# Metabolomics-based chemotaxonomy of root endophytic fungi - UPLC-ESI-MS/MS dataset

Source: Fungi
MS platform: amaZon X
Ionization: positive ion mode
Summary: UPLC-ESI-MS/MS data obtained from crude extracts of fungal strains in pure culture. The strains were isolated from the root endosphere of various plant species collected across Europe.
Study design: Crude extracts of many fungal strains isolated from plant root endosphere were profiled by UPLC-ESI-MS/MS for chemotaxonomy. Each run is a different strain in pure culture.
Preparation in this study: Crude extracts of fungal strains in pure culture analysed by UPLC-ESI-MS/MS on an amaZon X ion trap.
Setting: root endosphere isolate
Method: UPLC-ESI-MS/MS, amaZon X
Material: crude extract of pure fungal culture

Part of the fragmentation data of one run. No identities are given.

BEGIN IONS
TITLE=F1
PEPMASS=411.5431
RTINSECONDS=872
173.0955 5
267.1580 4
268.1584 10
269.1736 15
309.2015 6
323.1448 4
335.2711 6
375.3034 8
393.2741 100
394.2930 34
END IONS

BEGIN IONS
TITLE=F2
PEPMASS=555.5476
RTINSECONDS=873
255.0463 39
271.1781 43
273.0698 77
298.1891 47
313.1444 100
371.1595 42
511.2594 62
537.3683 40
538.5347 49
539.2944 34
END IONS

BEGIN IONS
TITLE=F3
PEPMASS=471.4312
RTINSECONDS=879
172.1045 100
173.0614 9
285.9818 30
286.9858 7
287.6812 7
288.1342 6
288.9317 6
317.1302 11
318.1644 7
469.3023 30
END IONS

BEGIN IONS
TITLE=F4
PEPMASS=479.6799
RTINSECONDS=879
195.9087 9
197.0674 100
283.1159 11
289.0476 10
310.2095 10
353.1783 9
378.4164 15
420.1815 12
461.4012 20
464.3994 10
END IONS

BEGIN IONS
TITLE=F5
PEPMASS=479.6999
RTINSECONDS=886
139.0424 6
197.0366 100
239.0573 5
407.2988 8
414.3967 5
422.3342 6
460.2885 7
461.2851 12
461.9932 10
462.3638 10
END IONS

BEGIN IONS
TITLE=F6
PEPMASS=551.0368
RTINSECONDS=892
283.1182 8
298.3353 85
299.3646 26
393.1878 7
465.2245 10
505.3537 8
532.5204 6
533.2328 27
534.2725 8
535.3491 100
END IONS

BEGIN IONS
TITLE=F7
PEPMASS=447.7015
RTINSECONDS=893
195.0851 43
322.2093 8
334.2515 10
401.1427 39
403.2193 44
412.1781 12
428.3874 18
429.2856 100
430.2985 33
431.4218 8
END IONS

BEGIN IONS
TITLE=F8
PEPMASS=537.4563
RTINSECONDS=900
197.1162 17
213.0409 6
255.1194 100
256.0996 12
END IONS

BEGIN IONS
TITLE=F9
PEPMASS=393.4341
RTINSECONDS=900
173.1097 54
213.0949 56
227.1065 70
241.1284 56
251.1288 61
267.1147 85
269.1557 62
295.1946 48
309.1702 100
335.1948 48
END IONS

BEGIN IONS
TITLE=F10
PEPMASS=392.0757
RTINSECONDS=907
173.1182 30
223.0442 8
225.0737 10
237.0956 9
265.1295 100
266.1023 78
267.0874 42
268.1030 9
307.1722 19
321.1588 14
END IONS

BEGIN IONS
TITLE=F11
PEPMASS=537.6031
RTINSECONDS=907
197.1011 12
213.0799 5
255.1316 100
256.1422 11
479.3760 7
491.3986 7
518.2433 3
END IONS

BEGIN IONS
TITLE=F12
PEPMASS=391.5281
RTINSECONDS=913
149.0725 15
173.0296 25
225.0459 10
237.1072 9
265.1075 100
266.1680 60
267.1117 34
279.1474 9
307.1540 8
321.1427 10
END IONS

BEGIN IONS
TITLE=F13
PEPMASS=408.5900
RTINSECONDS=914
226.1607 24
240.1460 29
268.1391 36
350.2288 100
351.2421 29
364.2798 37
366.2995 96
367.3110 28
380.3007 43
390.2537 33
END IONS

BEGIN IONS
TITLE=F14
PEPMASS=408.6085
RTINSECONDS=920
226.1244 29
268.1571 29
350.2468 100
351.2497 31
364.2741 47
366.2943 77
367.3225 28
380.2772 38
390.3436 35
391.2894 22
END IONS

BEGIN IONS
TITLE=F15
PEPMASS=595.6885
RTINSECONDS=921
213.0764 4
255.1279 32
271.0938 20
313.1594 100
314.1543 16
315.1899 4
509.1628 3
577.2512 12
END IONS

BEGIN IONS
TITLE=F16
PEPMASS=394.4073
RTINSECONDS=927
134.1005 100
135.0889 11
173.0930 12
174.0961 3
267.1394 3
268.1669 4
282.2108 6
322.2255 23
323.2574 31
324.2436 8
END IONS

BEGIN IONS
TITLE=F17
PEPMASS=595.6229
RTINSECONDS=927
255.1250 25
271.0877 23
313.1598 100
314.1819 10
317.1964 31
318.1375 9
509.1745 4
511.1994 7
577.2103 17
578.2659 10
END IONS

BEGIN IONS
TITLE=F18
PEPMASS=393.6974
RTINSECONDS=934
199.0647 7
211.0974 8
251.1394 5
267.1344 16
268.1492 100
269.1375 42
270.1313 5
283.2708 6
335.2298 16
375.3200 6
END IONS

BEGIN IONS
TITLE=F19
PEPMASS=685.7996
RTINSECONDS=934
226.0214 52
599.3309 82
600.1803 49
619.2407 48
625.1794 52
640.4907 100
641.2722 46
647.3967 45
665.8674 35
666.2774 34
END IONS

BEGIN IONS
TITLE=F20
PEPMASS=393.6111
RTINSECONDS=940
199.1226 7
211.1280 7
251.1705 8
267.1600 21
268.1631 100
269.1726 41
283.2418 6
291.1963 5
309.2307 6
335.2337 14
END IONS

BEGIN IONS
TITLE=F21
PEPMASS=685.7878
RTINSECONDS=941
371.2114 17
430.2804 13
598.1646 11
599.2230 100
600.3165 25
623.2719 11
625.2532 10
643.2222 32
669.2032 10
683.3876 46
END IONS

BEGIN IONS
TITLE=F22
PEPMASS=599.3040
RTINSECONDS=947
317.1884 100
318.1882 22
413.1257 4
487.2117 3
513.2971 3
531.4398 6
532.3724 5
552.2770 3
555.2617 11
556.2654 6
END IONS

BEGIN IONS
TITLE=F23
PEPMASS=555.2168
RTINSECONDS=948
313.1063 36
327.1564 64
407.9623 56
449.2018 40
467.1923 29
493.3204 41
511.1562 100
536.5138 60
537.2743 45
551.2789 42
END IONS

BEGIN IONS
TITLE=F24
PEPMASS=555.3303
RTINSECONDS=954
298.2584 43
313.1850 45
408.0070 72
423.1916 33
491.3205 33
509.3085 51
511.1656 69
536.4733 100
537.5219 59
539.3604 34
END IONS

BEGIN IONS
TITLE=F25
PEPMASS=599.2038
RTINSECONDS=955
317.2959 51
319.2350 21
349.1249 20
433.2255 17
511.1555 22
555.2621 47
556.3273 20
595.2919 100
596.3485 40
597.3715 27
END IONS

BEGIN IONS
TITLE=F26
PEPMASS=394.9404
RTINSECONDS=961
253.1776 15
268.1595 31
269.1272 100
270.1864 22
271.1230 16
293.1989 18
311.1707 33
325.1970 19
337.2338 17
377.2780 51
END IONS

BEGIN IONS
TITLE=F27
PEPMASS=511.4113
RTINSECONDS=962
283.2279 90
325.2383 44
327.2093 50
328.0222 36
369.1139 40
465.4012 55
467.2722 100
468.2787 44
493.2155 55
495.4187 41
END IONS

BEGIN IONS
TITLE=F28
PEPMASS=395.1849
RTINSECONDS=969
267.1893 21
268.1293 48
269.1345 100
270.1431 15
293.2023 21
311.1467 42
325.2255 16
337.2810 15
377.2629 46
378.2263 16
END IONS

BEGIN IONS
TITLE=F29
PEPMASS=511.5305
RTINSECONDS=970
283.1028 100
303.1222 28
327.1550 39
379.1297 33
449.1299 23
464.3548 21
467.1738 71
468.1787 20
494.4574 37
495.2486 46
END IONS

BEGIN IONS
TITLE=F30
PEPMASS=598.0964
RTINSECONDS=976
313.1678 83
314.1662 19
317.1828 100
318.1503 25
510.2315 23
511.2715 58
512.2165 15
535.3587 17
555.2311 16
596.2158 21
END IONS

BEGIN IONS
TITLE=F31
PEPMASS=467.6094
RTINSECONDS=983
239.0737 76
259.1706 47
283.1656 98
337.1496 43
339.0985 43
354.0451 48
421.2607 100
423.2235 75
449.3381 43
451.1788 59
END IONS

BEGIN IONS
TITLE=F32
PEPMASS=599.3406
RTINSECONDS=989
313.1550 29
315.1591 29
317.2022 43
395.2492 25
433.2605 40
493.1839 22
494.1783 19
512.1879 19
555.2428 100
597.3342 24
END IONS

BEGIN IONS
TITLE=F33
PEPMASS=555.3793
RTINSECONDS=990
408.0096 37
467.2598 39
493.2290 32
509.4593 32
511.2505 58
512.2235 36
519.3345 100
536.5809 35
538.4653 24
551.3035 28
END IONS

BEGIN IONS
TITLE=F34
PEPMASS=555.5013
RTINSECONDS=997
327.2108 30
405.1599 34
407.9763 100
467.2154 55
494.2589 37
511.2225 93
512.2318 26
519.4305 27
536.3364 51
537.2997 49
END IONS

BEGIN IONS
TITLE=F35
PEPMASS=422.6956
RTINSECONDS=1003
134.1014 39
148.0862 9
296.2332 7
322.2571 11
336.2436 100
337.2599 37
338.2259 5
350.2507 8
351.2190 6
377.2439 5
END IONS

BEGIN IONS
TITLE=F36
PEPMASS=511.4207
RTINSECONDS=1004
256.1053 36
283.1255 79
327.2314 49
387.0591 39
449.1783 53
465.2885 72
467.1616 100
491.3954 65
493.3357 69
495.2067 35
END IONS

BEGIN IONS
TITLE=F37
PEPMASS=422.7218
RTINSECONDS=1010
134.0845 28
135.1309 3
148.1213 14
296.2497 5
322.2518 12
336.2343 100
337.2686 46
338.2280 7
350.2646 9
END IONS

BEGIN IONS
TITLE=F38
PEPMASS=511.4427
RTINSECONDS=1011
283.0973 46
284.2198 64
327.1639 84
449.2552 50
465.1855 80
466.2321 44
467.1721 100
492.4719 49
493.3636 65
495.3029 80
END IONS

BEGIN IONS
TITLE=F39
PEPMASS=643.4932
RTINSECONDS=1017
449.1845 16
474.1306 29
475.1723 27
511.2025 25
551.3619 23
555.2131 28
597.3735 16
599.2135 100
600.2521 25
609.3801 85
END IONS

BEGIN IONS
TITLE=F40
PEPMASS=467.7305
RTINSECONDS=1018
239.1360 57
259.0886 69
283.1349 90
301.1510 42
355.1464 53
409.3747 41
421.2282 99
423.2073 98
449.2612 100
451.3210 87
END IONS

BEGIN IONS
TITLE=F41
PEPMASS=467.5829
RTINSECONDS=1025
239.1315 89
259.0995 68
283.1057 100
355.0095 56
421.2507 85
422.2188 48
423.2498 55
449.1613 53
451.0679 40
451.3803 90
END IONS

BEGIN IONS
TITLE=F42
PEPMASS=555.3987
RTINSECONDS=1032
327.1477 39
347.1533 38
351.9271 55
371.1142 84
372.2208 40
407.9872 74
511.1897 100
537.3204 45
538.2207 38
539.2632 56
END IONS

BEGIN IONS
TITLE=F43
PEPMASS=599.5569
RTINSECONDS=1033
317.1766 100
318.1776 18
380.1573 10
423.2663 13
511.1749 18
555.2261 44
556.2504 33
569.3070 23
571.4257 10
597.3622 12
END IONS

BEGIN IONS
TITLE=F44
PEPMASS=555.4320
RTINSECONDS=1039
295.2629 37
321.3036 28
327.1665 35
408.0007 100
408.9694 31
467.1638 32
511.2067 59
536.4601 31
538.4865 41
539.3049 39
END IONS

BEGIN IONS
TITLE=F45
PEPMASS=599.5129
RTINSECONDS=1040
317.1921 100
318.1625 14
511.2629 4
537.2554 6
555.1725 6
556.2064 5
END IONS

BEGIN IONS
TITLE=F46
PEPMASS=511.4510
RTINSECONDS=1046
283.1796 70
284.1738 42
303.0265 31
327.1376 100
343.0214 39
401.1788 26
465.3082 48
467.1769 47
493.3167 61
495.2952 68
END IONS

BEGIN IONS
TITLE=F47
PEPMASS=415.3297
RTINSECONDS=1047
116.0516 37
128.1707 44
172.1145 100
229.8789 58
231.9134 35
261.1271 15
285.9436 19
339.0223 17
396.4595 16
413.3417 18
END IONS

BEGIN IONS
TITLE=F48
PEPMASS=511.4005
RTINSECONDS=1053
256.1125 25
283.0794 39
284.2016 19
327.0801 32
328.2721 22
465.3387 35
467.1970 100
493.2592 30
494.1598 18
495.3011 22
END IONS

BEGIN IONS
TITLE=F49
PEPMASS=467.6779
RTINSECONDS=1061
191.1583 48
198.9543 52
327.0598 46
339.0609 69
339.2216 51
419.2529 52
421.3531 53
449.2935 58
451.2898 100
464.8459 43
END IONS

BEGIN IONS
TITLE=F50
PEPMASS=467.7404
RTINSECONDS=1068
300.2324 38
328.1978 50
337.1478 57
339.1080 100
355.1294 34
392.1962 42
399.3145 42
426.3262 67
432.1785 44
446.2913 37
END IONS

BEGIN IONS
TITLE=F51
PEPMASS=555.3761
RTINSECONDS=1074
243.0733 20
299.2072 50
300.2169 24
449.1400 23
511.2614 100
515.2402 19
536.2197 32
536.4525 30
537.3414 24
539.4222 21
END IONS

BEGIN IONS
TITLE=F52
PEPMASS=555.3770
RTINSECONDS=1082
390.0533 40
450.4279 36
468.2556 50
511.2206 100
514.7678 40
529.2095 53
536.1396 35
536.4996 60
537.4369 59
553.4341 43
END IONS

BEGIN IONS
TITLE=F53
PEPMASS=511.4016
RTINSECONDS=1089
225.1815 67
375.7115 100
405.2687 73
418.1535 74
434.0869 79
500.9039 67
501.9043 67
502.3094 70
502.7326 87
505.7518 68
END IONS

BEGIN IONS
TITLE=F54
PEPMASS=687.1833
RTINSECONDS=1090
428.9818 57
430.0207 100
431.0640 58
587.3796 18
667.5072 39
667.7139 36
668.1236 19
668.4944 40
669.5620 18
682.3651 17
END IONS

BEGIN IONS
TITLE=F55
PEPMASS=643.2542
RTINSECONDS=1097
571.6154 51
579.5018 57
599.2809 100
600.2843 81
620.6193 75
622.0092 59
622.9995 56
625.3167 43
625.7516 42
641.2543 42
END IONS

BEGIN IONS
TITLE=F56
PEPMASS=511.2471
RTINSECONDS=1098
302.0877 51
327.1526 85
422.2410 42
431.1721 44
467.1165 100
468.1905 49
469.0870 46
473.4003 47
491.3182 41
493.1918 56
END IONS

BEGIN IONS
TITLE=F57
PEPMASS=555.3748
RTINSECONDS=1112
223.1588 20
361.1520 23
361.8746 20
433.1974 16
511.2253 100
512.2537 27
524.7086 17
534.9745 27
537.2849 19
549.4609 18
END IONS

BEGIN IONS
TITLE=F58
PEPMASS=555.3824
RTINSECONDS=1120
362.8574 46
405.3266 57
455.2699 75
467.2952 48
475.4446 47
492.0713 44
508.9910 46
511.1974 100
533.7244 48
537.2173 56
END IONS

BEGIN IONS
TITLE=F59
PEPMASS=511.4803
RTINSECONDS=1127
451.9897 54
466.0111 64
467.1899 87
469.2078 39
487.9043 40
488.1718 39
491.2165 39
492.2604 44
493.4856 100
496.7176 36
END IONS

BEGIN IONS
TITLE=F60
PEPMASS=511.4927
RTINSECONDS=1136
302.1316 28
405.2319 30
411.1470 34
450.1728 30
466.1227 36
467.1949 100
471.7502 26
489.5705 84
493.0837 32
493.3197 54
END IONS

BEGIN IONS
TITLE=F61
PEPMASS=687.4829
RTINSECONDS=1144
453.2436 58
547.8661 54
582.2098 66
619.2095 63
629.8344 58
641.6793 78
668.4283 65
669.3657 70
682.4302 100
682.5887 69
END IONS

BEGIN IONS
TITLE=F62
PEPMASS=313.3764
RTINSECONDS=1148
111.0920 43
123.0930 42
137.0851 98
151.0046 57
171.0844 37
257.2125 100
268.0201 35
270.3000 46
278.8402 46
283.7338 38
END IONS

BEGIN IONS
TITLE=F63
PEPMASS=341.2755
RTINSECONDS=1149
109.1267 72
111.1288 64
125.0354 60
137.1449 100
167.1125 41
198.9908 57
285.2608 38
301.1468 48
318.0894 52
322.2602 50
END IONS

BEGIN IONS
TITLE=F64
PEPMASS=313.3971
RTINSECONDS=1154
109.1182 38
117.0789 25
123.1053 32
137.0834 32
139.1156 30
257.3227 100
288.0528 31
294.0551 25
296.0841 85
299.8034 44
END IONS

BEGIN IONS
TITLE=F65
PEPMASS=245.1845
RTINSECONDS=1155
120.0541 100
163.1467 13
172.9682 14
186.1865 26
187.0957 22
201.0335 37
217.0907 55
227.1300 25
228.0940 23
234.0531 17
END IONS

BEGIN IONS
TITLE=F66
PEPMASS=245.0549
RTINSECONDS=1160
120.0658 62
144.1004 15
173.0373 17
185.0844 39
199.1734 34
200.0245 17
200.9351 35
215.0359 17
217.0830 100
226.9750 22
END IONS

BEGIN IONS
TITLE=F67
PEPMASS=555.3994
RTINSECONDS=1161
222.0900 59
442.9597 100
490.9320 80
511.2346 77
526.0667 66
534.3703 71
538.5541 56
539.3090 90
545.7104 76
547.2297 54
END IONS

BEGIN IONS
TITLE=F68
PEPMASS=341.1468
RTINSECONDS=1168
109.0218 100
123.0910 38
135.0962 92
167.1155 32
201.1154 61
227.0222 41
236.2091 40
249.2410 39
265.1626 60
285.2524 95
END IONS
